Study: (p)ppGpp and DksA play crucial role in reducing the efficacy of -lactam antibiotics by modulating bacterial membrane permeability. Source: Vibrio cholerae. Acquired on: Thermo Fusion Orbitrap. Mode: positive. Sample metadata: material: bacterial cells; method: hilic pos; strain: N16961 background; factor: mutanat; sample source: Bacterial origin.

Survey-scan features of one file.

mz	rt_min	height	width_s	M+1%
298.0616	20.60	5.6e3	20	-
254.2227	20.66	3.2e4	14	-
139.0754	20.66	7.1e3	46	-
204.2264	20.66	6.7e3	16	-
362.7145	20.66	5.2e3	11	-
320.7222	20.69	1.0e4	96	-
237.1962	20.69	6.0e3	18	-
374.6860	20.71	1.0e4	101	-
131.1625	20.71	7.9e3	30	-
209.2012	20.71	6.3e3	23	-
570.5356	20.71	5.6e3	48	-
125.0710	20.71	5.3e3	41	-
240.2070	20.74	2.3e4	20	-
213.1962	20.74	1.3e4	21	-
474.6031	20.74	7.1e3	101	-
468.3896	20.74	6.3e3	21	-
228.8130	20.74	6.1e3	25	-
680.3975	20.74	5.5e3	59	-
157.1336	20.80	5.4e3	14	-
157.1700	20.80	5.3e3	23	-
130.1591	20.83	8.2e4	32	-
200.1839	20.83	6.4e3	122	-
194.8549	20.83	5.6e3	23	-
327.0082	20.83	5.3e3	21	-
226.1914	20.86	4.9e4	28	14
452.3947	20.86	5.7e3	23	-
436.6471	20.86	5.5e3	23	-
538.1624	20.86	5.5e3	16	-
394.3468	20.92	5.5e3	44	-
182.1903	20.95	1.5e4	16	-
212.1182	20.95	1.1e4	21	-
331.7618	20.95	7.8e3	153	-
185.1648	20.98	2.0e4	30	-
663.4352	20.98	5.7e3	121	-
190.8232	21.01	7.3e3	94	-
703.4220	21.01	6.0e3	59	-
586.4972	21.01	5.9e3	23	-
674.4066	21.01	5.7e3	67	-
212.1757	21.04	2.2e4	39	-
206.1539	21.07	9.9e3	27	-
